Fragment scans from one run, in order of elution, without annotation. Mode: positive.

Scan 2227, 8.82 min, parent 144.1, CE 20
# large (50-100%)
144.1
# medium (10-50%)
100.1

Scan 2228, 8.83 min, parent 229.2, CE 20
# large (50-100%)
229.2
# medium (10-50%)
70.1 / 142.1

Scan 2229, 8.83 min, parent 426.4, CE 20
# large (50-100%)
85.0 / 424.4 / 426.4

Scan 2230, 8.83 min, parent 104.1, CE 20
# large (50-100%)
104.1

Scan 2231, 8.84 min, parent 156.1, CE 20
# large (50-100%)
69.0 / 88.0 / 110.1
# medium (10-50%)
70.0

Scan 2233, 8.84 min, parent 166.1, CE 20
# large (50-100%)
120.1
# medium (10-50%)
103.1
# small (0-10%)
121.1

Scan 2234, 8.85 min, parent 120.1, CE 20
# large (50-100%)
103.1 / 120.1
# medium (10-50%)
77.0 / 91.1 / 105.0 / 118.1
# small (0-10%)
93.1 / 95.1 / 104.1

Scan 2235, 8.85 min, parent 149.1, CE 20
# large (50-100%)
103.1

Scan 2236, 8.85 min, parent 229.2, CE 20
# large (50-100%)
229.2
# medium (10-50%)
70.1 / 142.1

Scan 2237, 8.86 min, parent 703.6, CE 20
# large (50-100%)
184.1
# medium (10-50%)
703.6
# small (0-10%)
185.1 / 701.6

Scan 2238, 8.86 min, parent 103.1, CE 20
# large (50-100%)
77.0 / 103.1

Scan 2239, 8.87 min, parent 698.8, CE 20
# large (50-100%)
184.1

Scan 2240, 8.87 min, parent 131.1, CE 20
# large (50-100%)
103.1

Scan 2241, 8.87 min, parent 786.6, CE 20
# large (50-100%)
184.1 / 784.6 / 786.6
# medium (10-50%)
166.1
# small (0-10%)
185.1 / 698.8 / 699.3 / 783.6

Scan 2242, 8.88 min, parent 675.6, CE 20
# large (50-100%)
184.1 / 675.6

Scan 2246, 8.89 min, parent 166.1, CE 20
# large (50-100%)
120.1
# medium (10-50%)
103.1
# small (0-10%)
121.1

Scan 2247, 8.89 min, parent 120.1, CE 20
# large (50-100%)
103.1 / 120.1
# medium (10-50%)
77.0 / 91.1 / 93.1 / 105.0
# small (0-10%)
95.1 / 104.1 / 118.1

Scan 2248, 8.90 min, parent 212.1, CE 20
# large (50-100%)
212.1
# medium (10-50%)
72.1 / 90.1 / 123.0
# small (0-10%)
73.1 / 86.1 / 88.1 / 168.1

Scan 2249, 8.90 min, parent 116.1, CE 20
# large (50-100%)
70.1
# small (0-10%)
116.1

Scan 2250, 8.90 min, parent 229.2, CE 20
# large (50-100%)
70.1 / 229.2
# medium (10-50%)
142.1
# small (0-10%)
120.1 / 121.1

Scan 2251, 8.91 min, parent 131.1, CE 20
# large (50-100%)
103.1
# medium (10-50%)
105.0

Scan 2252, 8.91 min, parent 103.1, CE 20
# large (50-100%)
77.0 / 103.1
# medium (10-50%)
95.1

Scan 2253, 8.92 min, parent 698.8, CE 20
# large (50-100%)
184.1
# small (0-10%)
177.1

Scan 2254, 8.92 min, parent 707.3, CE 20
# large (50-100%)
184.1
# medium (10-50%)
120.1 / 177.1 / 185.1 / 324.2 / 698.8 / 699.3 / 699.8 / 704.6 / 705.6
# small (0-10%)
166.1

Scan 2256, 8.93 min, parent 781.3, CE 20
# large (50-100%)
184.1
# medium (10-50%)
120.1 / 166.1 / 177.1 / 698.8
# small (0-10%)
185.1 / 699.3

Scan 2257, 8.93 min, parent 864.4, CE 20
# large (50-100%)
166.1
# medium (10-50%)
120.1 / 167.1 / 177.1 / 698.8 / 699.3 / 781.3 / 781.8
# small (0-10%)
654.3 / 654.8 / 699.8 / 782.3

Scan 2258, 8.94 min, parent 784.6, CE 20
# large (50-100%)
184.1 / 784.6
# medium (10-50%)
166.1 / 782.6
# small (0-10%)
120.1 / 177.1 / 185.1 / 698.8 / 699.3

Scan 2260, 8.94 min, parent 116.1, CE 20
# large (50-100%)
70.1
# medium (10-50%)
116.1
# small (0-10%)
71.1

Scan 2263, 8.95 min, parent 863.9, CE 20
# large (50-100%)
166.1
# medium (10-50%)
120.1 / 177.1 / 698.8 / 699.3 / 781.3 / 781.8
# small (0-10%)
167.1 / 324.2 / 699.8 / 782.3

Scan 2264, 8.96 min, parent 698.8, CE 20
# large (50-100%)
184.1
# medium (10-50%)
120.1 / 177.1
# small (0-10%)
698.8

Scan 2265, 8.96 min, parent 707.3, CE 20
# large (50-100%)
177.1 / 184.1 / 698.8 / 699.3 / 704.6
# medium (10-50%)
120.1 / 185.1 / 324.2 / 654.3 / 654.8 / 699.8 / 700.3 / 705.6
# small (0-10%)
235.1

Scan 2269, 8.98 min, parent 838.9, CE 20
# large (50-100%)
116.1
# small (0-10%)
117.1 / 166.1

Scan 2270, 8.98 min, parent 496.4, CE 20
# large (50-100%)
496.3
# medium (10-50%)
104.1 / 184.1
# small (0-10%)
86.1 / 116.1 / 185.1 / 478.3

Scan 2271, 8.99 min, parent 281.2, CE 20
# large (50-100%)
116.1
# medium (10-50%)
70.1
# small (0-10%)
117.1

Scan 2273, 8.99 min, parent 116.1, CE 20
# large (50-100%)
70.1
# medium (10-50%)
116.1
# small (0-10%)
71.1

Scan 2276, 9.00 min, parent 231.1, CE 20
# large (50-100%)
116.1
# medium (10-50%)
70.1
# small (0-10%)
117.1

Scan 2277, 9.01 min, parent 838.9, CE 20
# large (50-100%)
116.1
# small (0-10%)
117.1 / 166.1

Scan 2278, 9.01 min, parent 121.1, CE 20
# large (50-100%)
103.1
# medium (10-50%)
77.0 / 91.1 / 93.1 / 95.1 / 105.0 / 121.1
# small (0-10%)
104.1

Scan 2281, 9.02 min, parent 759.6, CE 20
# large (50-100%)
184.1 / 759.6
# medium (10-50%)
116.1
# small (0-10%)
185.1

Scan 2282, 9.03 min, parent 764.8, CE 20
# large (50-100%)
116.1
# small (0-10%)
117.1 / 184.1 / 761.6 / 762.6

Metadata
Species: Homo sapiens
MS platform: Bruker Impact II QqTOF
Clinical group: compensated NAFLD-related cirrhosis
Method: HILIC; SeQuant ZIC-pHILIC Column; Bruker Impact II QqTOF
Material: serum
Sample: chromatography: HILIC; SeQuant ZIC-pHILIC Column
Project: Cirrhosis-related metabolomics study
